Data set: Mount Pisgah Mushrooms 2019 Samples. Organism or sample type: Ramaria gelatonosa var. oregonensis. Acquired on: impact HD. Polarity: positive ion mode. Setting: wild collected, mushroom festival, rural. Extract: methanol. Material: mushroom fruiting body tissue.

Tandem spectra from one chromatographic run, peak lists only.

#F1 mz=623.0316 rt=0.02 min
269.9222, 4
289.9294, 5
331.9430, 9
351.9499, 6
353.9460, 4
393.9636, 16
413.9718, 10
415.9674, 11
455.9816, 13
457.9792, 5
475.9898, 15
477.9855, 29
478.9832, 4
540.0036, 77
541.0051, 8
558.0123, 22
623.0316, 100

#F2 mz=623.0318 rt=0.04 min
289.9315, 4
291.9259, 4
331.9447, 8
351.9510, 5
353.9462, 4
373.9548, 4
393.9630, 17
413.9714, 11
415.9670, 10
455.9818, 13
457.9779, 4
475.9890, 14
477.9852, 27
540.0049, 78
541.0076, 9
558.0161, 27
623.0311, 100

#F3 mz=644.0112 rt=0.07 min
602.0319, 19
644.0092, 100

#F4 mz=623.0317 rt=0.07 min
125.9665, 4
289.9316, 4
290.9170, 5
331.9453, 10
351.9489, 6
353.9456, 4
393.9632, 17
413.9701, 10
415.9654, 9
455.9822, 14
457.9781, 6
475.9889, 16
477.9844, 36
540.0035, 88
541.0074, 9
558.0146, 25
623.0310, 100

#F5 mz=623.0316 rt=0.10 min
289.9317, 5
331.9435, 10
351.9494, 4
393.9629, 14
395.9585, 4
413.9706, 8
415.9634, 10
455.9827, 16
457.9807, 5
475.9888, 15
477.9842, 32
540.0034, 83
541.0077, 7
558.0137, 23
623.0319, 100

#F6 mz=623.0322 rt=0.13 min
289.9302, 7
331.9435, 10
351.9538, 8
393.9633, 17
413.9698, 11
415.9635, 12
455.9828, 16
457.9826, 4
475.9900, 18
477.9845, 33
540.0047, 82
541.0074, 11
558.0152, 29
623.0322, 100

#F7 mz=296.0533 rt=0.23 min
71.0410, 3
86.0661, 25
104.0791, 100
105.0820, 5
236.9760, 19
296.0529, 8

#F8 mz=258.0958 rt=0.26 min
86.0664, 29
98.9560, 15
104.0794, 71
124.0139, 99
124.9744, 100
125.0173, 7
166.0413, 11
184.0536, 65
185.0573, 3
258.0952, 6

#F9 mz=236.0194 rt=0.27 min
84.0491, 5
85.0584, 44
100.0837, 100
101.0885, 4
104.0767, 3
110.0449, 5
116.0819, 4
118.0964, 53
119.1017, 5
182.0621, 4
218.0800, 3
236.0194, 50

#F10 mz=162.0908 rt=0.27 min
70.0338, 3
84.0141, 13
84.9986, 49
85.9939, 3
98.0317, 4
100.0835, 3
102.0636, 83
103.0110, 74
103.0652, 3
104.0134, 4
160.1089, 3
162.0909, 100

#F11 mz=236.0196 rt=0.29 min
70.0340, 4
72.0487, 4
84.0501, 9
85.0588, 28
86.0303, 3
87.0137, 5
96.9990, 6
98.0299, 3
100.0839, 100
104.0802, 3
116.0457, 3
116.0773, 4
118.0964, 34
120.0397, 6
122.0334, 3
130.0240, 4
136.0513, 3
146.0377, 5
147.0826, 3
164.0528, 5
170.0593, 4
175.0996, 3
176.9411, 9
182.0619, 7
200.0730, 8
200.1092, 4
218.0850, 6
218.1247, 7
236.0197, 44

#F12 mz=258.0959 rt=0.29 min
86.0666, 19
98.9558, 9
104.0794, 55
124.0139, 100
124.9745, 79
125.0173, 6
166.0416, 11
184.0538, 51
258.0956, 5

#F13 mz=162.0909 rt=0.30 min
60.0481, 3
70.0335, 6
84.0145, 18
84.9989, 52
98.0314, 6
100.0476, 4
102.0637, 87
103.0111, 78
104.0147, 4
162.0913, 100

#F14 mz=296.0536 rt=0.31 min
72.0481, 3
86.0663, 32
88.0097, 4
104.0792, 100
105.0823, 4
112.0134, 4
116.0440, 19
118.0601, 4
120.0542, 4
128.0818, 4
130.0258, 3
132.0770, 7
136.0368, 5
143.0346, 3
161.0455, 6
161.9733, 10
164.0842, 3
184.0437, 12
210.0949, 3
212.1099, 9
230.1220, 31
231.1259, 4
236.9771, 21
258.1176, 11
276.1317, 9
296.0540, 10

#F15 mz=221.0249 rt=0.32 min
70.0339, 4
71.0409, 5
72.0496, 5
84.0151, 10
84.0510, 8
86.0652, 14
87.0138, 5
90.0242, 5
94.0380, 3
96.0146, 5
96.0514, 3
98.0312, 8
102.0668, 5
104.0779, 17
112.0490, 4
114.0273, 12
114.0642, 4
120.0538, 4
122.0348, 4
126.0297, 6
130.0403, 100
130.0715, 3
131.0426, 6
132.0203, 63
133.0228, 6
140.0476, 6
156.0817, 7
157.0540, 51
158.0380, 59
159.0413, 8
160.0386, 12
162.0433, 6
175.0646, 9
186.0538, 4
203.0604, 4
204.0633, 4

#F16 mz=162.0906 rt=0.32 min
60.0496, 5
70.0325, 12
84.0141, 36
84.0493, 6
84.9976, 41
96.0520, 3
98.0318, 18
101.0312, 5
102.0261, 4
102.0634, 95
103.0112, 53
103.0683, 4
160.1099, 8
162.0910, 100

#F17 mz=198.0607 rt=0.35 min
84.0502, 6
85.0581, 30
100.0837, 63
110.0457, 4
118.0962, 100
119.0990, 5
198.0602, 12

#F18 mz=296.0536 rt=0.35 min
72.0481, 5
84.0508, 5
84.9981, 5
86.0665, 49
87.0019, 11
88.0093, 12
96.9998, 7
98.0678, 6
104.0793, 25
112.0117, 8
116.0437, 8
120.0547, 13
126.0293, 5
127.0143, 8
128.0823, 12
130.0262, 5
132.0768, 30
136.0379, 11
143.0345, 13
144.0417, 5
144.0788, 6
156.0440, 6
161.0460, 25
164.0852, 6
168.0811, 5
170.0973, 6
184.0436, 7
210.0945, 11
212.1098, 36
213.1140, 5
230.1224, 100
231.1253, 12
236.9776, 5
258.1183, 42
259.1215, 9
276.1314, 27

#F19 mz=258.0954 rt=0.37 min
84.0503, 5
86.0665, 21
98.9557, 8
104.0791, 46
124.0136, 100
124.9744, 62
125.0171, 5
132.0775, 4
166.0415, 8
184.0534, 37
258.0948, 4

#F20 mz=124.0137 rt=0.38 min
77.0070, 5
78.0027, 43
79.0093, 6
80.0184, 100
81.0181, 3
96.0155, 30
97.0198, 4
105.9999, 9
121.9963, 4
124.0142, 26

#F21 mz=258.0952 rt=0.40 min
72.0485, 3
84.0147, 5
84.0506, 12
86.0663, 44
98.9555, 15
104.0792, 79
105.0826, 6
116.0441, 3
124.0136, 100
124.9741, 100
125.0175, 7
130.0250, 11
132.0765, 6
166.0410, 15
184.0536, 63
258.0964, 7

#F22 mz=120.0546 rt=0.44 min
77.0073, 51
78.0112, 7
91.0248, 38
92.0294, 5
93.0288, 4
95.0201, 25
102.0179, 6
103.0260, 100
104.0295, 19
105.0169, 30
106.0227, 3
117.0315, 3
118.0389, 9
120.0541, 17

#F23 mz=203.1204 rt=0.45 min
69.0371, 4
70.0347, 4
77.0083, 3
84.0138, 7
84.0496, 3
86.0665, 53
98.0676, 10
116.0433, 5
120.0543, 4
128.0449, 4
130.0401, 100
131.0426, 12
140.0222, 3
142.0612, 4
144.0423, 5
156.0464, 4
157.0535, 61
158.0616, 7
158.0972, 8
185.0516, 4

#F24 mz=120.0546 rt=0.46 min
77.0072, 59
78.0108, 6
91.0247, 44
92.0296, 4
95.0206, 23
102.0181, 7
103.0263, 100
104.0296, 12
105.0173, 31
106.0195, 4
117.0315, 3
118.0380, 12
120.0542, 15

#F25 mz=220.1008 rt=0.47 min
67.0212, 4
69.9969, 9
72.0118, 4
85.0342, 6
86.0662, 11
90.0255, 21
94.0371, 4
95.0199, 15
96.0525, 9
97.9956, 25
103.0265, 4
103.0462, 4
104.0209, 4
110.0451, 4
113.0334, 7
124.0499, 52
130.0403, 100
131.0432, 11
132.0196, 67
132.0766, 7
133.0226, 7
142.0629, 18
156.0789, 3
157.0540, 38
158.0380, 51
159.0425, 7
160.0750, 4
173.1061, 3
175.0661, 9
184.0763, 15
202.0883, 15

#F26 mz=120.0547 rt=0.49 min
65.0067, 3
77.0072, 54
78.0114, 5
91.0245, 36
92.0281, 5
93.0397, 4
95.0202, 21
102.0179, 11
103.0262, 100
104.0295, 14
105.0171, 37
117.0313, 3
118.0387, 8
120.0546, 15

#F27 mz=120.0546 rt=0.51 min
65.0060, 3
77.0071, 51
78.0112, 5
91.0247, 37
92.0277, 5
95.0205, 25
102.0180, 7
103.0262, 100
104.0295, 15
105.0166, 32
106.0208, 3
118.0387, 10
120.0540, 15

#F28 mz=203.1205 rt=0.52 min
70.0324, 8
71.0157, 4
72.0487, 4
81.0026, 4
81.0392, 7
84.0142, 15
84.0506, 6
86.0663, 100
87.0714, 5
91.0267, 7
95.0204, 7
96.0535, 4
97.9949, 7
98.0681, 10
99.0715, 6
100.0483, 5
102.0278, 3
103.0254, 5
110.0435, 8
114.0284, 4
116.0444, 14
117.0437, 3
120.0539, 12
124.0490, 10
130.0402, 16
130.0717, 7
132.0764, 38
142.0619, 19
144.0427, 8
156.0539, 4
156.1167, 7
157.0537, 6
158.0704, 9
158.0951, 24
166.0650, 5
175.0979, 14

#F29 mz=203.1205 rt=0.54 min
70.0324, 9
84.0134, 18
84.0498, 9
86.0662, 100
87.0706, 5
88.0083, 4
93.0388, 3
95.0205, 3
97.9946, 4
98.0678, 4
110.0433, 4
112.0843, 3
114.0296, 5
116.0448, 7
120.0552, 9
124.0509, 6
126.0633, 3
129.0772, 4
130.0390, 12
132.0776, 29
138.1044, 3
142.0628, 9
144.0413, 10
156.0213, 4
158.0951, 27
175.0979, 5
185.0864, 4

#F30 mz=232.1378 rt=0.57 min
74.0284, 7
84.0506, 8
84.9984, 100
86.0028, 3
86.0662, 16
144.0793, 11
173.0607, 6
232.1377, 8

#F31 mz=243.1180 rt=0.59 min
68.0165, 10
83.0308, 11
84.0145, 44
84.0503, 26
86.0661, 33
95.0204, 8
96.0168, 7
97.9956, 7
100.0473, 14
109.9957, 24
110.0446, 18
113.0810, 24
114.0281, 100
116.0434, 8
120.0561, 8
122.0338, 7
124.0137, 6
125.0453, 7
126.0292, 7
129.0440, 7
129.0771, 8
130.0379, 6
132.0767, 12
137.0361, 8
139.0023, 7
141.0428, 17
141.0781, 34
142.0811, 7
155.0955, 6
166.0640, 18
169.0388, 60
169.0749, 7
175.0985, 9
181.0792, 15
185.0810, 6
241.1391, 51

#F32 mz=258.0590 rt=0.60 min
70.0332, 7
83.0299, 13
84.0138, 55
84.0508, 4
86.0666, 68
98.9564, 17
102.0275, 5
104.0790, 65
110.0439, 8
115.0597, 3
116.0434, 9
124.0142, 49
124.9742, 100
127.9773, 4
129.0414, 5
129.0761, 3
130.0707, 4
132.0768, 23
141.0491, 3
143.0939, 4
147.0554, 3
152.0823, 3
158.0710, 10
166.0415, 9
175.0981, 7
184.0533, 61
185.0564, 4
196.1245, 8
197.1102, 16
200.1073, 3
242.1336, 16
243.1214, 3
256.1403, 8

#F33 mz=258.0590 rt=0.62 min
70.0331, 9
83.0299, 21
84.0139, 67
84.0501, 4
84.9976, 3
86.0664, 83
87.0703, 3
98.9552, 14
102.0275, 4
104.0791, 70
110.0437, 11
112.0594, 3
116.0436, 4
120.0555, 5
124.0140, 49
124.9745, 100
129.0427, 6
129.0766, 5
130.0248, 3
132.0762, 27
143.0927, 5
158.0711, 12
166.0414, 12
169.1142, 3
175.0976, 12
184.0537, 64
185.0525, 4
196.1235, 10
197.1098, 24
242.1338, 17
243.1161, 4
256.1401, 7

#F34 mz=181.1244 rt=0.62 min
70.0327, 100
71.0395, 3
79.0236, 3
84.0508, 4
91.0244, 11
104.0777, 6
112.0596, 14
120.0564, 4
136.0501, 5

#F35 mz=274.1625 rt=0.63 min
70.0319, 9
84.0153, 4
84.0493, 5
84.9981, 6
86.0668, 100
91.0256, 4
98.0309, 3
110.0427, 5
114.0285, 4
116.0455, 4
120.0559, 6
129.0782, 5
130.0249, 4
130.0692, 4
132.0777, 5
143.0949, 3
156.0522, 4
157.1116, 43
158.0671, 3
161.0704, 11
175.0947, 4
185.1077, 5
203.1172, 3
212.1059, 4

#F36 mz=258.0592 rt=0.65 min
70.0328, 10
83.0302, 29
84.0139, 85
84.0496, 6
86.0663, 84
98.9548, 16
102.0275, 9
104.0796, 70
105.0830, 4
110.0430, 11
112.0609, 5
116.0442, 8
120.0546, 4
124.0136, 58
124.0504, 5
124.9746, 100
127.9776, 7
129.0415, 7
129.0759, 7
130.0705, 4
132.0769, 33
133.0778, 4
141.0461, 4
143.0939, 5
152.0844, 9
157.0848, 4
158.0712, 15
166.0414, 16
175.0983, 13
184.0538, 71
185.0583, 4
196.1237, 18
197.1096, 24
200.1083, 8
242.1346, 20
256.1395, 13

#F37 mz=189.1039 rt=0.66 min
69.0371, 4
70.0327, 3
71.0187, 3
84.0515, 10
86.0665, 100
87.0707, 7
91.0245, 5
98.0668, 3
110.0441, 11
114.0287, 4
117.0418, 3
120.0552, 5
128.0326, 5
129.0427, 3
132.0778, 13
143.0499, 5
143.0923, 3
145.0457, 3

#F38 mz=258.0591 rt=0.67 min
70.0327, 6
82.0346, 7
83.0306, 21
84.0140, 74
84.0493, 6
86.0666, 77
93.0397, 5
98.9560, 13
101.0433, 4
102.0275, 10
104.0793, 72
105.0822, 4
110.0439, 5
112.0611, 5
116.0437, 12
120.0529, 4
124.0136, 54
124.9742, 100
125.9763, 4
127.9749, 5
129.0411, 7
129.0761, 6
130.0716, 7
132.0769, 34
142.0676, 3
152.0838, 3
158.0714, 13
166.0410, 17
175.0983, 13
184.0536, 61
196.1225, 10
197.1093, 27
200.1104, 9
242.1337, 15
243.1190, 4
256.1387, 14

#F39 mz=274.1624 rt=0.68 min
70.0326, 8
72.0485, 6
84.0505, 5
86.0664, 100
87.0694, 4
91.0234, 4
98.0331, 4
110.0441, 4
116.0426, 7
120.0541, 6
126.0301, 4
129.0764, 7
130.0273, 3
130.0618, 4
132.0763, 3
136.0511, 4
143.0931, 5
144.0771, 4
156.0518, 3
157.1110, 36
158.0645, 4
158.0960, 4
158.1122, 3
161.0706, 15
165.0772, 3
175.0988, 6
185.1086, 3
203.1223, 4

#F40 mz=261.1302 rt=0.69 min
70.0324, 4
72.0479, 5
83.0303, 6
84.0141, 100
84.0496, 8
84.9976, 5
86.0662, 64
87.0704, 5
102.0265, 19
105.0825, 4
116.0436, 6
124.9750, 3
129.0414, 5
130.0709, 3
132.0769, 36
133.0774, 3
141.0417, 4
144.0409, 3
158.0694, 7
175.0975, 5
197.1100, 28
200.1087, 4
242.1337, 6
243.1178, 7
